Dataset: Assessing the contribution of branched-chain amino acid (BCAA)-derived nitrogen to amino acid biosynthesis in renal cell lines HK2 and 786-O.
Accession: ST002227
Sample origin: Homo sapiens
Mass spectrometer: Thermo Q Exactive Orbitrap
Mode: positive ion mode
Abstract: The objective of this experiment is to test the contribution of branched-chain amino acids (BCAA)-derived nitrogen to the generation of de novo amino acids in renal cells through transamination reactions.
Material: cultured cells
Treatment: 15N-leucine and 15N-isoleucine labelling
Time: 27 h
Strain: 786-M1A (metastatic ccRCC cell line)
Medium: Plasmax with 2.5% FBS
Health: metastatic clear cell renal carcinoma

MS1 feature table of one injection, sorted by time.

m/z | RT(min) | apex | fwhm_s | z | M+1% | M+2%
661.202 | 14.13 | 2.4e5 | 15 | - | - | -
122.081 | 14.13 | 2.0e5 | 233 | - | - | -
166.097 | 14.13 | 1.1e5 | 89 | - | - | -
134.117 | 14.13 | 1.1e5 | 50 | - | - | -
144.065 | 14.13 | 9.0e4 | 197 | - | - | -
707.363 | 14.15 | 2.1e5 | 13 | - | - | -
405.198 | 14.15 | 1.3e5 | 77 | - | - | -
354.283 | 14.15 | 1.2e5 | 94 | - | - | -
256.174 | 14.15 | 9.9e4 | 13 | - | - | -
430.070 | 14.15 | 9.2e4 | 43 | - | - | -
706.079 | 14.15 | 8.5e4 | 10 | - | - | -
98.984 | 14.17 | 8.8e5 | 14 | - | - | -
710.359 | 14.17 | 2.8e5 | 11 | - | - | -
100.039 | 14.17 | 1.3e5 | 106 | - | - | -
170.096 | 14.17 | 1.3e5 | 15 | - | - | -
87.044 | 14.17 | 1.3e5 | 21 | - | - | -
155.106 | 14.17 | 1.2e5 | 197 | - | - | -
717.633 | 14.17 | 1.1e5 | 11 | - | - | -
143.081 | 14.17 | 1.0e5 | 191 | - | - | -
131.117 | 14.17 | 9.2e4 | 170 | - | - | -
243.157 | 14.20 | 2.6e5 | 16 | - | - | -
284.888 | 14.20 | 1.6e5 | 66 | - | - | -
172.132 | 14.20 | 1.3e5 | 199 | - | - | -
110.071 | 14.20 | 1.2e5 | 44 | - | - | -
468.388 | 14.20 | 9.9e4 | 113 | - | - | -
109.064 | 14.20 | 9.8e4 | 194 | - | - | -
95.060 | 14.20 | 9.1e4 | 17 | - | - | -
157.097 | 14.20 | 9.0e4 | 153 | - | - | -
341.879 | 14.24 | 8.6e4 | 78 | - | - | -
125.090 | 14.24 | 8.3e4 | 198 | - | - | -
660.897 | 14.26 | 1.3e5 | 17 | - | - | -
173.091 | 14.26 | 9.1e4 | 189 | - | - | -
137.059 | 14.28 | 9.5e5 | 5 | - | - | -
115.086 | 14.28 | 7.4e5 | 17 | - | - | -
217.949 | 14.28 | 1.6e5 | 119 | - | - | -
712.715 | 14.28 | 8.7e4 | 8 | - | - | -
483.990 | 14.33 | 3.0e5 | 48 | - | - | -
712.928 | 14.33 | 1.1e5 | 13 | - | - | -
240.170 | 14.33 | 1.1e5 | 192 | - | - | -
260.010 | 14.33 | 1.1e5 | 47 | - | - | -
121.966 | 14.33 | 8.8e4 | 30 | - | - | -
187.143 | 14.33 | 8.7e4 | 192 | - | - | -
129.077 | 14.33 | 8.5e4 | 207 | - | - | -
134.094 | 14.35 | 3.1e5 | 17 | - | - | -
134.100 | 14.35 | 2.5e5 | 17 | - | - | -
117.067 | 14.35 | 1.2e5 | 13 | - | - | -
618.195 | 14.35 | 1.2e5 | 10 | - | - | -
237.195 | 14.35 | 1.1e5 | 203 | - | - | -
145.097 | 14.35 | 1.0e5 | 121 | - | - | -
260.185 | 14.35 | 8.3e4 | 185 | - | - | -
255.096 | 14.37 | 3.6e5 | 22 | 1 | 18 | -
164.929 | 14.39 | 3.6e5 | 134 | - | - | -
139.050 | 14.39 | 1.8e5 | 12 | - | - | -
661.049 | 14.39 | 1.2e5 | 12 | - | - | -
218.109 | 14.41 | 9.2e4 | 138 | - | - | -
189.134 | 14.48 | 1.5e5 | 16 | - | - | -
139.049 | 14.50 | 1.3e5 | 5 | - | - | -
706.080 | 14.50 | 1.1e5 | 6 | - | - | -
306.869 | 14.52 | 1.2e5 | 65 | - | - | -
137.059 | 14.54 | 7.5e5 | 5 | - | - | -
380.335 | 14.54 | 1.1e5 | 198 | - | - | -
350.325 | 14.54 | 8.8e4 | 97 | - | - | -
714.474 | 14.54 | 8.6e4 | 12 | - | - | -
175.143 | 14.57 | 2.7e5 | 13 | - | - | -
139.050 | 14.57 | 1.5e5 | 10 | - | - | -
155.046 | 14.57 | 9.9e4 | 193 | - | - | -
213.159 | 14.57 | 8.9e4 | 198 | - | - | -
97.039 | 14.57 | 8.8e4 | 192 | - | - | -
707.503 | 14.57 | 8.6e4 | 9 | - | - | -
706.224 | 14.59 | 1.4e5 | 21 | - | - | -
714.721 | 14.59 | 1.2e5 | 5 | - | - | -
306.180 | 14.59 | 9.6e4 | 80 | - | - | -
142.086 | 14.63 | 1.1e5 | 191 | - | - | -
212.084 | 14.65 | 2.2e5 | 38 | - | - | -
98.984 | 14.67 | 8.1e5 | 22 | - | - | -
304.065 | 14.67 | 2.8e5 | 10 | - | - | -
555.144 | 14.67 | 1.4e5 | 9 | - | - | -
345.054 | 14.67 | 1.0e5 | 5 | - | - | -
344.057 | 14.70 | 5.9e5 | 10 | - | - | -
250.050 | 14.70 | 5.8e5 | 56 | - | - | -
323.072 | 14.70 | 5.8e5 | 9 | - | - | -
112.050 | 14.70 | 5.2e5 | 14 | - | - | -
216.066 | 14.70 | 5.2e5 | 128 | - | - | -
235.080 | 14.70 | 3.1e5 | 23 | - | - | -
236.072 | 14.70 | 2.2e5 | 26 | - | - | -
212.084 | 14.70 | 2.0e5 | 98 | - | - | -
280.163 | 14.72 | 1.3e5 | 197 | - | - | -
275.102 | 14.72 | 1.1e5 | 45 | - | - | -
619.319 | 14.72 | 8.9e4 | 12 | - | - | -
617.695 | 14.72 | 8.4e4 | 14 | - | - | -
212.105 | 14.74 | 1.9e5 | 201 | - | - | -
139.050 | 14.74 | 1.4e5 | 6 | - | - | -
618.196 | 14.76 | 1.3e5 | 22 | - | - | -
327.024 | 14.76 | 9.0e4 | 153 | - | - | -
216.631 | 14.78 | 2.4e5 | 14 | - | - | -
621.191 | 14.78 | 1.1e5 | 21 | - | - | -
98.984 | 14.80 | 8.4e5 | 10 | - | - | -
275.207 | 14.80 | 1.6e5 | 19 | - | - | -
319.897 | 14.80 | 8.5e4 | 72 | - | - | -
709.645 | 14.82 | 9.2e4 | 31 | - | - | -
139.050 | 14.84 | 1.6e5 | 51 | - | - | -
132.101 | 14.89 | 1.1e5 | 200 | - | - | -
621.815 | 14.89 | 1.0e5 | 6 | - | - | -
618.443 | 14.91 | 1.4e5 | 15 | - | - | -
526.429 | 14.91 | 1.1e5 | 185 | - | - | -
158.081 | 14.96 | 1.5e5 | 196 | - | - | -
188.175 | 14.98 | 4.0e5 | 51 | - | - | -
101.059 | 14.98 | 1.9e5 | 363 | - | - | -
239.931 | 14.98 | 1.4e5 | 125 | - | - | -
128.107 | 14.98 | 1.0e5 | 192 | - | - | -
170.139 | 15.02 | 8.8e4 | 153 | - | - | -
428.035 | 15.04 | 1.6e5 | 13 | - | - | -
111.055 | 15.04 | 8.7e4 | 211 | - | - | -
487.211 | 15.06 | 1.1e5 | 14 | - | - | -
238.897 | 15.11 | 1.5e5 | 165 | - | - | -
619.318 | 15.11 | 8.5e4 | 23 | - | - | -
621.815 | 15.13 | 9.4e4 | 12 | 2 | 121 | -
236.148 | 15.13 | 9.1e4 | 190 | - | - | -
711.358 | 15.13 | 8.5e4 | 5 | - | - | -
236.112 | 15.15 | 2.7e5 | 203 | - | - | -
264.158 | 15.15 | 1.2e5 | 68 | - | - | -
210.169 | 15.15 | 8.4e4 | 189 | - | - | -
523.996 | 15.17 | 1.5e5 | 72 | - | - | -
621.691 | 15.17 | 1.2e5 | 22 | - | - | -
300.193 | 15.17 | 9.5e4 | 40 | - | - | -
84.080 | 15.20 | 2.9e5 | 16 | - | - | -
358.199 | 15.22 | 2.6e5 | 12 | - | - | -
169.094 | 15.22 | 2.5e5 | 13 | - | - | -
320.242 | 15.24 | 2.7e5 | 394 | - | - | -
212.063 | 15.24 | 1.1e5 | 113 | - | - | -
622.439 | 15.24 | 8.4e4 | 28 | - | - | -
129.102 | 15.26 | 2.3e5 | 16 | - | - | -
212.103 | 15.26 | 1.7e5 | 176 | - | - | -
621.441 | 15.26 | 1.2e5 | 20 | - | - | -
146.165 | 15.29 | 7.8e5 | 207 | - | - | -
128.070 | 15.29 | 4.1e5 | 19 | - | - | -
158.173 | 15.29 | 1.4e5 | 122 | - | - | -
715.637 | 15.31 | 1.4e5 | 8 | - | - | -
247.226 | 15.31 | 9.4e4 | 188 | - | - | -
203.222 | 15.35 | 2.0e5 | 190 | - | - | -
212.127 | 15.35 | 1.1e5 | 66 | - | - | -
622.189 | 15.37 | 1.3e5 | 26 | - | - | -
707.363 | 15.40 | 1.1e5 | 30 | - | - | -
715.886 | 15.40 | 1.0e5 | 14 | - | - | -
183.101 | 15.40 | 9.6e4 | 192 | - | - | -
260.879 | 15.42 | 1.8e5 | 158 | - | - | -
621.566 | 15.46 | 1.4e5 | 12 | - | - | -
103.955 | 15.48 | 2.4e5 | 205 | - | - | -
706.649 | 15.48 | 8.8e4 | 12 | - | - | -
98.984 | 15.50 | 8.4e5 | 43 | - | - | -
196.080 | 15.50 | 2.0e5 | 197 | - | - | -
151.032 | 15.50 | 1.7e5 | 207 | - | - | -
237.910 | 15.50 | 9.7e4 | 205 | - | - | -
621.441 | 15.50 | 9.2e4 | 10 | - | - | -
217.106 | 15.52 | 6.7e5 | 398 | - | - | -
332.004 | 15.52 | 4.0e5 | 404 | - | - | -
193.133 | 15.55 | 1.3e5 | 203 | - | - | -
199.179 | 15.55 | 1.1e5 | 200 | - | - | -
190.049 | 15.57 | 1.6e5 | 194 | - | - | -
215.163 | 15.57 | 1.4e5 | 197 | - | - | -
716.052 | 15.57 | 1.2e5 | 29 | - | - | -
111.044 | 15.57 | 8.6e4 | 194 | - | - | -
180.044 | 15.61 | 7.4e5 | 200 | - | - | -
176.115 | 15.64 | 1.2e5 | 17 | - | - | -
621.316 | 15.64 | 1.1e5 | 21 | - | - | -
252.002 | 15.64 | 1.0e5 | 192 | - | - | -
252.163 | 15.66 | 2.6e5 | 14 | - | - | -
154.086 | 15.66 | 9.7e4 | 198 | - | - | -
254.993 | 15.68 | 1.4e5 | 203 | - | - | -
85.051 | 15.68 | 1.4e5 | 149 | - | - | -
283.164 | 15.74 | 1.1e5 | 200 | - | - | -
139.050 | 15.76 | 1.4e5 | 9 | - | - | -
189.134 | 15.79 | 5.7e5 | 17 | 1 | 9 | -
707.220 | 15.79 | 1.3e5 | 65 | - | - | -
711.217 | 15.83 | 9.0e4 | 13 | - | - | -
164.136 | 15.87 | 1.0e5 | 202 | - | - | -
90.104 | 15.89 | 4.0e5 | 148 | - | - | -
164.066 | 15.92 | 9.1e5 | 256 | - | - | -
166.064 | 15.94 | 1.4e5 | 196 | - | - | -
171.137 | 15.94 | 9.0e4 | 205 | - | - | -
98.984 | 15.96 | 7.8e5 | 10 | - | - | -
167.106 | 15.96 | 9.6e4 | 200 | - | - | -
326.850 | 15.96 | 8.2e4 | 120 | - | - | -
188.127 | 15.98 | 1.1e5 | 200 | - | - | -
176.989 | 15.98 | 9.2e4 | 197 | - | - | -
715.884 | 15.98 | 8.8e4 | 13 | - | - | -
124.042 | 15.98 | 8.3e4 | 14 | - | - | -
125.096 | 15.98 | 8.2e4 | 202 | - | - | -
236.896 | 15.98 | 8.2e4 | 107 | - | - | -
90.110 | 16.00 | 2.4e5 | 139 | - | - | -
139.050 | 16.00 | 1.5e5 | 18 | - | - | -
711.214 | 16.00 | 9.8e4 | 31 | - | - | -
124.041 | 16.02 | 1.3e5 | 198 | - | - | -
300.201 | 16.02 | 1.0e5 | 198 | - | - | -
98.984 | 16.11 | 8.7e5 | 37 | - | - | -
177.054 | 16.11 | 2.9e5 | 210 | - | - | -
348.027 | 16.11 | 1.5e5 | 202 | - | - | -
276.195 | 16.13 | 9.6e5 | 394 | - | - | -
374.061 | 16.13 | 1.6e5 | 91 | - | - | -
242.157 | 16.13 | 1.4e5 | 201 | - | - | -
